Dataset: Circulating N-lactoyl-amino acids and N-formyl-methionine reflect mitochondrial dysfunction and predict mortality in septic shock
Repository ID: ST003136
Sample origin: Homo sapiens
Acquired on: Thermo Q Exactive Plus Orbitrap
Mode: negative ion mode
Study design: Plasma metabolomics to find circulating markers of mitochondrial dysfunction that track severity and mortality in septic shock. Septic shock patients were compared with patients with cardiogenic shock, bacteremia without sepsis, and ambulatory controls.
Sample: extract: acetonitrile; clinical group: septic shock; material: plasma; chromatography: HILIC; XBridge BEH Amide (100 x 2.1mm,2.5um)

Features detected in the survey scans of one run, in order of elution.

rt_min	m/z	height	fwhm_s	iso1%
6.21	657.498	4.1e5	9	-
6.21	305.000	4.1e5	32	-
6.21	721.959	4.0e5	9	55
6.21	619.020	3.6e5	7	-
6.21	688.974	3.4e5	10	-
6.21	76.257	3.4e5	31	-
6.21	594.990	3.1e5	8	-
6.21	635.991	3.1e5	12	-
6.21	628.477	2.9e5	8	71
6.21	390.034	2.8e5	29	-
6.21	106.986	2.8e5	32	-
6.21	944.004	2.7e5	5	-
6.21	96.759	2.4e5	30	-
6.21	727.019	2.3e5	5	-
6.21	126.006	2.2e5	31	-
6.21	804.464	2.2e5	17	-
6.21	845.464	1.9e5	9	80
6.21	123.026	1.7e5	8	-
6.21	328.000	1.3e5	15	-
6.21	292.003	1.3e5	8	-
6.21	354.016	1.2e5	9	-
6.21	84.991	1.1e5	22	-
6.21	909.928	1.1e5	7	-
6.23	140.993	7.0e5	24	-
6.23	696.989	6.9e5	22	-
6.23	223.032	6.3e5	7	-
6.23	791.982	6.1e5	10	-
6.23	803.961	5.3e5	9	-
6.23	832.983	5.2e5	8	-
6.23	586.974	4.9e5	20	-
6.23	873.984	4.8e5	6	-
6.23	710.480	3.6e5	13	-
6.23	128.005	3.5e5	33	-
6.23	751.481	3.4e5	7	-
6.23	575.494	3.0e5	5	-
6.23	606.970	2.8e5	21	-
6.23	884.955	2.5e5	17	-
6.23	331.000	2.3e5	18	-
6.23	821.504	2.3e5	6	-
6.23	833.485	2.2e5	7	-
6.23	280.979	2.0e5	31	-
6.23	73.002	2.0e5	7	-
6.23	166.993	1.9e5	20	-
6.23	897.945	1.7e5	9	-
6.23	741.005	1.4e5	6	-
6.25	142.996	8.3e5	25	-
6.25	680.957	5.8e5	17	-
6.25	413.170	5.0e5	3	-
6.25	401.130	4.0e5	16	-
6.25	483.133	3.8e5	13	-
6.25	565.969	2.0e5	14	-
6.25	495.174	1.8e5	15	-
6.27	119.017	8.5e5	6	-
6.27	532.983	7.1e5	23	-
6.27	450.980	5.9e5	14	-
6.27	368.977	5.8e5	17	-
6.27	100.010	3.8e5	25	-
6.27	598.955	3.4e5	12	-
6.27	81.991	2.7e5	35	-
6.27	352.946	1.6e5	5	-
6.27	351.998	9.6e4	5	-
6.29	87.009	1.1e6	6	-
6.29	118.051	1.0e6	3	-
6.29	155.046	9.2e5	5	-
6.29	119.035	8.9e5	16	-
6.29	225.062	7.5e5	3	-
6.29	100.986	7.1e5	8	-
6.29	85.005	6.4e5	54	-
6.29	204.971	5.2e5	6	-
6.29	286.974	5.0e5	5	-
6.29	174.088	4.3e5	3	-
6.29	132.030	3.9e5	10	-
6.29	242.052	3.4e5	3	-
6.29	262.104	3.2e5	5	-
6.29	125.024	2.8e5	5	-
6.29	99.009	2.7e5	3	-
6.29	775.846	2.3e5	13	-
6.29	176.044	2.0e5	3	-
6.29	434.948	1.9e5	5	-
6.29	164.978	1.8e5	17	-
6.29	143.035	1.7e5	12	-
6.29	80.012	1.7e5	13	-
6.29	90.019	1.4e5	18	-
6.29	76.032	1.2e5	3	-
6.29	327.068	8.7e4	7	-
6.31	117.019	7.5e5	5	-
6.31	581.044	7.0e5	5	24
6.31	427.126	2.9e5	4	-
6.31	261.059	2.1e5	5	-
6.31	96.009	2.0e5	207	-
6.31	663.047	1.7e5	5	-
6.31	359.120	1.6e5	5	-
6.31	621.036	1.4e5	5	-
6.31	457.031	1.3e5	6	-
6.31	687.009	1.2e5	4	-
6.31	367.105	9.6e4	6	-
6.31	102.020	8.6e4	11	-
6.31	201.088	7.0e4	10	-
6.33	671.077	5.9e5	5	46
6.33	515.098	4.0e5	5	-
6.33	693.058	3.6e5	5	61
6.33	347.003	3.2e5	9	-
6.33	164.012	2.4e5	8	-
6.33	160.061	2.3e5	9	-
6.33	431.023	1.9e5	7	-
6.33	166.984	1.7e5	14	-
6.33	173.057	1.6e5	6	-
6.33	395.056	1.3e5	6	-
6.33	733.051	1.1e5	5	-
6.33	268.055	1.1e5	5	-
6.33	253.032	9.4e4	7	-
6.33	768.954	8.7e4	6	-
6.33	283.029	8.4e4	6	-
6.33	433.012	7.6e4	6	-
6.33	256.055	7.3e4	5	-
6.33	267.046	6.9e4	5	-
6.33	130.023	6.7e4	7	-
6.33	97.030	6.6e4	6	-
6.33	220.065	6.5e4	5	-
6.33	223.082	6.1e4	22	-
6.33	775.062	5.7e4	6	-
6.33	322.135	5.4e4	5	-
6.35	627.113	1.1e6	5	53
6.35	649.095	9.4e5	5	48
6.35	261.073	6.6e5	5	-
6.35	122.025	6.1e5	7	-
6.35	145.014	3.6e5	6	-
6.35	341.999	3.4e5	4	-
6.35	146.046	3.3e5	8	-
6.35	351.009	3.2e5	7	-
6.35	201.026	2.9e5	8	-
6.35	248.023	2.5e5	4	-
6.35	247.094	2.4e5	6	-
6.35	190.036	2.4e5	5	-
6.35	112.040	2.1e5	5	-
6.35	310.054	1.7e5	5	-
6.35	240.001	1.6e5	6	-
6.35	78.265	1.5e5	5	-
6.35	187.025	8.8e4	7	-
6.35	228.024	7.3e4	5	-
6.35	160.025	7.0e4	5	-
6.35	217.083	6.6e4	5	-
6.35	148.033	6.4e4	10	-
6.35	92.043	5.6e4	6	-
6.35	99.045	5.2e4	11	-
6.35	152.046	5.1e4	19	-
6.37	117.016	1.8e5	8	-
6.37	174.041	1.7e5	6	-
6.37	203.067	1.6e5	10	-
6.37	376.119	8.8e4	7	-
6.37	116.035	6.8e4	24	-
6.37	178.072	6.7e4	11	-
6.39	116.929	5.6e5	14	-
6.39	377.086	1.0e5	12	-
6.39	117.929	7.5e4	14	-
6.39	199.007	5.8e4	8	-
6.39	157.994	5.6e4	20	-
6.41	100.986	5.4e5	9	-
6.41	396.115	2.9e5	5	-
6.41	95.025	2.0e5	62	-
6.41	182.989	6.8e4	14	-
6.45	92.035	6.5e5	30	-
6.45	233.078	4.6e5	9	8
6.45	215.067	3.3e5	11	8
6.45	508.218	1.7e5	7	-
6.45	325.114	1.3e5	5	-
6.45	255.047	1.2e5	9	-
6.45	255.060	1.1e5	7	-
6.45	496.179	1.0e5	12	-
6.45	196.994	8.8e4	6	-
6.45	262.955	8.0e4	13	-
6.45	532.983	6.9e4	5	-
6.45	516.951	6.2e4	6	-
6.45	277.042	5.6e4	6	-
6.45	392.938	5.2e4	6	-
6.47	353.149	5.3e5	10	-
6.47	172.958	4.8e5	7	-
6.47	185.076	4.2e5	10	-
6.47	416.145	2.9e5	7	-
6.47	91.030	2.0e5	22	-
6.47	413.171	1.7e5	11	-
6.47	229.094	1.6e5	11	-
6.47	404.105	1.6e5	9	-
6.47	171.041	1.5e5	9	-
6.47	389.126	1.4e5	10	-
6.47	285.990	1.3e5	9	-
6.47	435.153	8.0e4	7	-
6.47	154.947	7.4e4	6	-
6.47	220.945	7.2e4	7	-
6.47	352.146	7.1e4	10	-
6.47	149.055	6.8e4	9	-
6.47	123.049	6.7e4	16	-
6.47	136.052	6.7e4	14	-
6.47	335.139	6.2e4	10	-
6.49	147.041	1.0e5	6	-
6.49	171.139	5.4e4	22	-
6.51	166.014	6.6e5	5	-
6.51	190.036	4.5e5	5	-
6.51	191.020	4.1e5	5	-
6.51	344.006	2.9e5	8	-
6.51	79.957	1.3e5	5	-
6.51	318.020	9.9e4	5	-
6.53	200.945	1.1e6	10	-
6.53	96.992	9.7e5	5	-
6.53	274.105	3.8e5	7	14
6.53	120.938	1.8e5	8	-
6.53	114.933	1.3e5	7	-
6.53	451.116	1.3e5	5	-
6.53	240.887	6.5e4	7	-
6.53	202.941	5.1e4	8	-
6.53	105.047	5.1e4	22	-
6.55	178.963	9.3e5	7	-
6.55	456.808	9.1e5	6	-
6.55	79.957	7.9e5	5	-
6.55	238.891	6.9e5	8	-
6.55	218.905	5.4e5	6	-
6.55	254.894	5.3e5	5	-
6.55	88.988	4.6e5	12	-
6.55	576.757	4.5e5	6	-
6.55	259.839	4.2e5	5	-
6.55	236.884	3.9e5	5	-
6.55	236.078	3.1e5	10	-
6.55	411.020	3.0e5	6	19
6.55	358.841	2.9e5	7	-
6.55	232.883	2.9e5	6	-
6.55	314.877	2.9e5	6	-
6.55	198.919	2.0e5	4	-
6.55	434.826	2.0e5	4	-
6.55	338.854	1.9e5	6	-
6.55	696.707	1.8e5	5	-
6.55	134.916	1.7e5	7	-
6.55	458.803	1.5e5	6	-
6.55	592.731	1.3e5	5	-
6.55	136.953	1.2e5	6	-
6.55	178.913	1.2e5	5	-
6.55	394.005	1.1e5	7	-
6.55	180.942	8.6e4	7	-
6.55	217.909	8.3e4	6	-
6.55	372.072	7.0e4	5	-
6.55	180.959	6.5e4	5	-
6.55	95.952	5.9e4	7	-
6.57	478.790	2.1e5	7	-
6.57	472.782	1.9e5	5	-
6.57	352.833	1.8e5	6	-
6.57	227.104	1.6e5	22	-
6.57	598.739	1.0e5	5	-
6.57	500.771	9.8e4	7	-
6.57	254.865	9.1e4	7	-
6.57	218.913	7.9e4	6	-
6.57	494.764	6.6e4	7	-
6.57	632.205	6.1e4	6	-
6.57	134.895	6.0e4	10	-
6.57	199.170	5.3e4	20	-
6.57	81.953	5.2e4	5	-
6.59	101.061	8.0e5	17	-
6.59	196.885	3.4e5	7	-
6.59	283.264	9.8e4	23	-
6.59	216.919	8.9e4	8	-
6.59	620.721	6.6e4	5	-
6.59	522.754	6.0e4	7	-
6.59	136.040	5.5e4	20	-
6.61	260.873	4.6e5	10	-
6.61	282.948	2.7e5	6	-
6.61	176.934	2.3e5	7	-
6.61	175.937	2.2e5	10	-
6.61	380.823	1.6e5	7	-
6.61	264.988	1.6e5	4	-
6.61	230.031	1.5e5	10	-
6.61	276.847	9.0e4	5	-
6.61	143.915	8.1e4	8	-
6.61	331.839	6.5e4	4	-
6.61	374.815	5.8e4	5	-
6.61	259.094	5.5e4	6	-
6.63	135.030	6.0e5	6	-
6.63	195.051	3.7e5	9	-
6.63	190.036	3.4e5	11	-
6.63	167.021	2.2e5	4	-
6.63	373.010	2.2e5	6	-
6.63	316.045	1.9e5	4	-
6.63	246.981	1.7e5	4	-
6.63	303.083	1.5e5	5	-
6.63	117.016	1.3e5	5	-
6.63	193.035	1.2e5	5	-
6.63	223.969	8.7e4	7	-
6.63	102.038	5.7e4	22	-
6.65	335.047	5.5e5	5	-
6.65	391.009	4.0e5	7	-
6.65	99.009	6.7e4	24	-
6.67	248.973	1.2e5	25	-
6.69	233.078	8.0e5	10	-
6.69	201.088	2.0e5	7	-
6.69	157.123	1.4e5	266	-
6.69	72.993	1.3e5	103	-
6.69	173.093	1.1e5	9	-
6.71	88.040	8.9e5	8	-
6.71	643.104	8.2e5	8	22
6.71	143.082	8.2e5	6	-
6.71	215.067	8.2e5	7	-
6.71	159.114	8.1e5	8	-
6.71	203.104	5.3e5	6	-
6.71	157.098	4.4e5	7	-
6.71	347.003	4.1e5	21	-
6.71	114.056	4.1e5	8	-
6.71	168.006	3.7e5	6	-
6.71	86.024	3.4e5	6	-
6.71	426.997	2.3e5	8	-
6.71	625.114	2.3e5	6	-
6.71	101.048	1.7e5	6	-
6.71	129.056	1.3e5	549	-
6.71	183.992	1.3e5	7	-
6.71	157.062	1.3e5	10	-
6.71	215.010	1.3e5	31	-
6.71	102.020	1.2e5	10	-
6.71	159.030	1.1e5	9	-
6.71	209.030	1.0e5	22	-
6.73	165.009	1.0e6	6	17
6.73	164.510	9.5e5	6	-
6.73	721.068	8.3e5	6	24
6.73	340.022	6.4e5	5	-
6.73	328.829	5.5e5	5	-
6.73	989.105	5.3e5	5	-
6.73	369.060	4.2e5	7	-
6.73	681.049	3.8e5	8	-
6.73	77.298	3.8e5	7	-
6.73	82.259	3.7e5	6	-
6.73	166.510	3.3e5	6	-
6.73	244.001	3.0e5	6	-
6.73	337.021	2.9e5	7	-
6.73	174.041	2.8e5	6	-
6.73	169.977	2.5e5	6	-
6.73	366.986	2.4e5	12	-
6.73	203.067	2.4e5	7	-
6.73	115.076	2.3e5	76	-
6.73	73.232	2.2e5	5	-
6.73	284.033	2.0e5	6	-
6.73	697.016	1.9e5	6	-
6.73	311.019	1.9e5	8	-
6.73	87.032	1.7e5	6	-
6.73	73.023	1.7e5	6	-
6.73	123.545	1.5e5	5	-
6.73	171.077	1.2e5	12	-
6.73	636.086	1.2e5	10	-
6.73	143.071	1.2e5	9	-
6.73	229.083	9.8e4	7	-
6.73	106.041	9.4e4	21	-
6.75	505.040	4.5e5	3	-
6.75	348.999	2.1e5	18	-
6.75	330.042	1.5e5	10	-
6.75	236.023	1.4e5	9	-
6.75	160.025	1.4e5	10	-
6.75	146.025	1.3e5	317	-
6.75	116.072	1.2e5	58	-
6.75	126.017	1.1e5	12	-
6.75	133.018	1.1e5	9	-
6.76	342.000	2.9e5	30	-
6.76	117.056	1.2e5	414	-
6.76	217.003	7.3e4	8	-
6.78	91.030	2.4e5	10	-
6.78	237.007	1.8e5	9	-
6.78	973.138	8.6e4	7	-
6.80	87.009	9.2e5	5	-
6.80	272.071	1.4e5	15	-
6.80	372.970	1.1e5	6	-
6.80	143.021	7.0e4	41	-
6.80	135.045	6.1e4	306	-
6.80	227.087	6.0e4	41	-
6.80	171.102	5.5e4	6	-
6.80	216.020	5.5e4	7	-
6.82	294.993	9.4e5	8	5
6.82	96.970	8.6e5	8	-
6.82	129.019	8.6e5	14	6
6.82	98.025	3.1e5	158	-
6.82	293.997	2.3e5	8	-
6.82	307.078	1.5e5	7	-
6.82	154.999	1.5e5	6	-
6.82	250.987	1.3e5	7	-
6.82	221.067	9.0e4	72	-
6.82	118.041	9.0e4	129	-
6.82	127.001	8.6e4	5	-
6.82	295.808	5.5e4	7	-
6.84	143.108	2.0e5	217	-
6.84	305.063	1.7e5	6	-
6.84	337.040	1.6e5	8	-
6.84	665.085	1.4e5	9	24
6.84	217.016	1.4e5	9	-
6.84	627.138	1.2e5	8	-
6.84	74.025	1.1e5	197	-
6.84	158.993	7.8e4	7	-
6.84	703.034	7.4e4	7	-
6.84	90.028	6.9e4	151	-
6.86	91.030	1.9e5	7	-
6.86	190.991	9.8e4	10	-
6.86	146.046	8.6e4	136	-
6.86	266.088	7.2e4	7	-
6.86	411.032	5.7e4	11	-
6.86	168.078	5.3e4	38	-
6.88	99.007	8.0e5	4	3
6.88	449.153	2.6e5	6	14
6.88	122.025	1.8e5	229	-
6.88	191.034	1.5e5	9	-
